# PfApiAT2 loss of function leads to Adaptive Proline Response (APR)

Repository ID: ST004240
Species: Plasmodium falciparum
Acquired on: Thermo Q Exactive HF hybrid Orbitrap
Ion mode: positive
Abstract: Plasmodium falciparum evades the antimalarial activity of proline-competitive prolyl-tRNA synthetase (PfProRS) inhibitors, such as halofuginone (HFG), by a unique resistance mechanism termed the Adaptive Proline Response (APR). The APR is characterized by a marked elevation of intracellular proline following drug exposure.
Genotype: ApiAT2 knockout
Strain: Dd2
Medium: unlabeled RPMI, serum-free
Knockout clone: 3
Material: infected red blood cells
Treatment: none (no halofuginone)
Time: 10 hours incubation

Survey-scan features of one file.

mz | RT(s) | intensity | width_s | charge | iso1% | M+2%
438.378 | 124 | 1.5e6 | 2 | 1 | 24 | -
198.052 | 124 | 1.4e6 | 2 | - | - | -
370.331 | 124 | 1.3e6 | 2 | 1 | 28 | -
184.133 | 124 | 1.3e6 | 2 | - | - | -
212.164 | 124 | 1.3e6 | 2 | - | - | -
312.253 | 124 | 1.2e6 | 2 | 1 | 18 | -
183.078 | 124 | 1.2e6 | 2 | - | - | -
444.331 | 124 | 1.2e6 | 2 | 1 | 25 | -
361.138 | 124 | 1.1e6 | 3 | 1 | 24 | -
95.086 | 124 | 1.1e6 | 3 | - | - | -
482.404 | 124 | 1.1e6 | 2 | 1 | 30 | -
424.362 | 124 | 1.0e6 | 2 | 1 | 27 | -
242.175 | 124 | 9.7e5 | 2 | - | - | -
293.195 | 124 | 9.6e5 | 2 | - | - | -
375.154 | 124 | 9.4e5 | 2 | - | - | -
198.076 | 124 | 9.1e5 | 3 | - | - | -
377.170 | 124 | 8.6e5 | 3 | 1 | 27 | -
316.137 | 124 | 8.4e5 | 4 | - | - | -
528.234 | 124 | 8.4e5 | 2 | 1 | 40 | -
391.149 | 124 | 7.9e5 | 2 | - | - | -
296.258 | 124 | 7.9e5 | 2 | - | - | -
468.389 | 124 | 7.8e5 | 2 | - | - | -
154.086 | 124 | 7.5e5 | 3 | - | - | -
347.159 | 124 | 7.5e5 | 3 | - | - | -
229.180 | 124 | 7.4e5 | 3 | - | - | -
151.148 | 124 | 6.8e5 | 2 | - | - | -
240.195 | 124 | 6.7e5 | 3 | - | - | -
452.394 | 124 | 6.2e5 | 2 | - | - | -
526.431 | 124 | 5.8e5 | 2 | - | - | -
272.221 | 124 | 5.6e5 | 2 | - | - | -
313.118 | 124 | 5.4e5 | 3 | - | - | -
151.111 | 124 | 5.4e5 | 3 | - | - | -
496.207 | 124 | 5.1e5 | 2 | - | - | -
135.117 | 124 | 4.9e5 | 3 | - | - | -
172.169 | 124 | 4.7e5 | 2 | - | - | -
111.081 | 124 | 4.6e5 | 5 | - | - | -
331.128 | 124 | 4.6e5 | 3 | - | - | -
294.242 | 124 | 4.5e5 | 2 | - | - | -
767.373 | 124 | 4.4e5 | 3 | - | - | -
123.117 | 124 | 4.2e5 | 4 | - | - | -
437.373 | 124 | 4.2e5 | 2 | - | - | -
389.133 | 124 | 4.2e5 | 5 | - | - | -
581.238 | 124 | 4.0e5 | 2 | - | - | -
107.086 | 124 | 3.7e5 | 4 | - | - | -
407.181 | 124 | 3.7e5 | 2 | - | - | -
85.065 | 124 | 3.7e5 | 3 | - | - | -
419.351 | 124 | 3.6e5 | 3 | - | - | -
258.097 | 124 | 3.6e5 | 3 | - | - | -
258.206 | 124 | 3.5e5 | 3 | - | - | -
369.319 | 124 | 3.5e5 | 3 | - | - | -
332.294 | 124 | 3.5e5 | 3 | - | - | -
678.361 | 124 | 3.4e5 | 3 | 1 | 56 | -
199.169 | 124 | 3.3e5 | 3 | - | - | -
440.357 | 124 | 3.1e5 | 2 | - | - | -
570.456 | 124 | 3.1e5 | 2 | - | - | -
194.081 | 124 | 2.9e5 | 3 | - | - | -
317.112 | 124 | 2.9e5 | 3 | - | - | -
502.373 | 124 | 2.8e5 | 2 | - | - | -
351.216 | 124 | 2.8e5 | 3 | - | - | -
283.107 | 124 | 2.7e5 | 3 | - | - | -
458.347 | 124 | 2.7e5 | 2 | - | - | -
373.138 | 124 | 2.7e5 | 3 | - | - | -
734.388 | 124 | 2.6e5 | 3 | - | - | -
265.143 | 124 | 2.6e5 | 6 | - | - | -
197.153 | 124 | 2.6e6 | 2 | 1 | 14 | -
163.133 | 124 | 2.2e6 | 37 | 1 | 7 | 14
333.144 | 124 | 2.1e6 | 2 | 1 | 15 | -
147.931 | 124 | 1.3e6 | 2 | - | - | -
149.930 | 124 | 1.3e6 | 2 | - | - | -
488.358 | 124 | 1.2e6 | 2 | 1 | 29 | -
161.132 | 124 | 1.1e6 | 3 | - | - | -
155.106 | 124 | 1.1e6 | 3 | - | - | -
212.091 | 124 | 7.8e5 | 4 | - | - | -
188.957 | 124 | 7.1e5 | 2 | - | - | -
190.957 | 124 | 6.7e5 | 2 | - | - | -
133.101 | 124 | 6.5e5 | 3 | - | - | -
119.086 | 124 | 6.3e5 | 3 | - | - | -
377.044 | 124 | 5.4e5 | 2 | - | - | -
81.070 | 124 | 5.3e5 | 3 | - | - | -
163.148 | 124 | 4.8e5 | 2 | - | - | -
229.193 | 124 | 4.5e5 | 2 | - | - | -
496.420 | 124 | 4.5e5 | 2 | - | - | -
183.138 | 124 | 4.2e5 | 3 | - | - | -
239.200 | 124 | 4.0e5 | 2 | - | - | -
97.101 | 124 | 3.9e5 | 2 | - | - | -
359.123 | 124 | 3.8e5 | 2 | - | - | -
135.080 | 124 | 3.5e5 | 4 | - | - | -
230.174 | 124 | 3.4e5 | 3 | - | - | -
394.221 | 124 | 3.4e5 | 2 | - | - | -
155.046 | 124 | 3.3e5 | 2 | - | - | -
384.310 | 124 | 3.0e5 | 2 | - | - | -
532.384 | 124 | 1.1e6 | 2 | 1 | 29 | -
209.117 | 124 | 1.0e6 | 3 | - | - | -
186.149 | 124 | 6.7e5 | 2 | - | - | -
97.065 | 124 | 4.8e5 | 6 | - | - | -
283.117 | 124 | 4.8e5 | 3 | - | - | -
147.116 | 124 | 4.7e5 | 3 | - | - | -
401.159 | 124 | 3.5e5 | 3 | - | - | -
93.070 | 124 | 2.7e5 | 3 | - | - | -
353.214 | 124 | 2.7e5 | 2 | - | - | -
397.382 | 125 | 1.2e6 | 2 | 1 | 32 | -
385.346 | 125 | 8.6e5 | 2 | 1 | 41 | -
227.211 | 125 | 7.4e5 | 2 | - | - | -
198.149 | 125 | 7.0e5 | 2 | - | - | -
169.122 | 125 | 5.7e5 | 3 | - | - | -
576.410 | 125 | 5.6e5 | 2 | 1 | 34 | -
575.502 | 125 | 5.5e5 | 3 | 1 | 57 | -
512.415 | 125 | 5.1e5 | 2 | - | - | -
107.070 | 125 | 4.9e5 | 12 | - | - | -
752.398 | 125 | 4.6e5 | 2 | - | - | -
149.132 | 125 | 4.5e5 | 2 | - | - | -
230.102 | 125 | 3.6e5 | 6 | - | - | -
395.366 | 125 | 3.4e5 | 1 | - | - | -
105.070 | 125 | 3.3e5 | 4 | - | - | -
245.138 | 125 | 3.2e5 | 3 | - | - | -
623.502 | 125 | 3.0e5 | 2 | - | - | -
165.163 | 125 | 2.9e5 | 3 | - | - | -
270.242 | 125 | 2.9e5 | 2 | - | - | -
245.174 | 125 | 2.7e5 | 3 | - | - | -
153.054 | 125 | 2.6e5 | 3 | - | - | -
339.288 | 125 | 1.8e6 | 18 | 1 | 23 | -
369.351 | 125 | 1.6e6 | 4 | - | - | -
601.518 | 125 | 1.4e6 | 3 | 1 | 56 | -
603.534 | 125 | 1.3e6 | 3 | 1 | 44 | -
313.273 | 125 | 1.3e6 | 4 | 1 | 23 | -
284.331 | 125 | 1.1e6 | 8 | 1 | 26 | -
207.159 | 125 | 1.1e6 | 3 | - | - | -
599.503 | 125 | 1.0e6 | 2 | 1 | 46 | -
401.340 | 125 | 9.6e5 | 2 | 1 | 21 | -
577.518 | 125 | 8.8e5 | 4 | 1 | 33 | -
353.047 | 125 | 7.9e5 | 2 | 1 | 25 | -
172.133 | 125 | 6.3e5 | 4 | - | - | -
625.517 | 125 | 5.9e5 | 2 | 1 | 52 | -
700.570 | 125 | 5.8e5 | 2 | - | - | -
314.305 | 125 | 5.1e5 | 2 | - | - | -
170.117 | 125 | 4.1e5 | 4 | - | - | -
217.107 | 125 | 3.8e5 | 15 | - | - | -
210.185 | 125 | 3.8e5 | 2 | - | - | -
337.273 | 125 | 3.7e5 | 6 | - | - | -
520.508 | 125 | 3.7e5 | 2 | - | - | -
139.111 | 125 | 3.6e5 | 6 | - | - | -
109.065 | 125 | 3.6e5 | 6 | - | - | -
493.258 | 125 | 3.4e5 | 2 | - | - | -
682.560 | 125 | 3.3e5 | 2 | - | - | -
89.060 | 125 | 3.1e5 | 5 | - | - | -
597.487 | 125 | 3.0e5 | 2 | - | - | -
130.159 | 125 | 2.0e6 | 2 | - | - | -
230.140 | 125 | 1.2e6 | 13 | - | - | -
118.065 | 125 | 1.2e6 | 16 | - | - | -
341.304 | 125 | 4.7e5 | 16 | - | - | -
550.628 | 125 | 4.1e5 | 6 | 1 | 48 | -
760.583 | 125 | 3.7e5 | 3 | - | - | -
334.293 | 125 | 3.4e5 | 8 | - | - | -
229.143 | 125 | 3.2e5 | 5 | - | - | -
728.168 | 125 | 2.8e5 | 2 | - | - | -
627.532 | 125 | 2.7e5 | 2 | - | - | -
340.347 | 125 | 6.1e5 | 6 | - | - | -
675.674 | 125 | 5.6e5 | 3 | 1 | 40 | -
83.060 | 125 | 3.6e5 | 7 | - | - | -
366.372 | 125 | 3.0e5 | 4 | - | - | -
637.558 | 125 | 2.8e5 | 6 | - | - | -
638.571 | 126 | 1.1e6 | 21 | - | - | -
612.555 | 126 | 9.8e5 | 20 | 1 | 48 | -
74.096 | 126 | 8.9e5 | 8 | - | - | -
610.539 | 126 | 4.2e5 | 20 | - | - | -
660.555 | 126 | 4.0e5 | 6 | - | - | -
214.079 | 126 | 3.4e5 | 13 | - | - | -
214.079 | 126 | 2.9e5 | 63 | - | - | -
130.159 | 126 | 1.8e6 | 2 | - | - | -
636.555 | 126 | 6.8e5 | 20 | - | - | -
74.096 | 127 | 1.2e6 | 2 | - | - | -
640.586 | 127 | 5.2e5 | 22 | 1 | 50 | -
639.574 | 127 | 4.9e5 | 6 | - | - | -
634.539 | 127 | 4.3e5 | 6 | - | - | -
166.097 | 127 | 3.0e5 | 15 | - | - | -
214.100 | 127 | 3.1e5 | 10 | - | - | -
146.081 | 127 | 3.0e5 | 17 | - | - | -
186.213 | 128 | 4.0e5 | 4 | - | - | -
147.076 | 128 | 2.7e5 | 12 | - | - | -
74.096 | 129 | 1.2e6 | 1 | - | - | -
336.316 | 129 | 1.8e6 | 7 | - | - | -
186.213 | 129 | 4.5e5 | 5 | - | - | -
338.049 | 129 | 3.5e5 | 11 | - | - | -
211.063 | 129 | 2.8e5 | 5 | - | - | -
444.056 | 129 | 2.7e5 | 6 | - | - | -
187.218 | 129 | 2.7e5 | 6 | - | - | -
80.948 | 130 | 4.4e5 | 12 | - | - | -
165.087 | 130 | 2.7e5 | 9 | - | - | -
130.159 | 130 | 1.9e6 | 3 | - | - | -
214.098 | 130 | 2.9e5 | 11 | - | - | -
340.046 | 131 | 3.4e5 | 7 | - | - | -
164.092 | 133 | 2.7e5 | 21 | - | - | -
130.159 | 136 | 7.3e5 | 2 | - | - | -
74.096 | 136 | 2.6e6 | 30 | - | - | -
102.128 | 136 | 4.6e5 | 14 | - | - | -
272.221 | 139 | 3.7e5 | 12 | - | - | -
662.571 | 139 | 2.7e5 | 14 | - | - | -
675.674 | 139 | 2.7e5 | 10 | - | - | -
505.327 | 140 | 5.7e5 | 8 | 1 | 20 | -
487.297 | 141 | 8.6e5 | 7 | 1 | 31 | 7
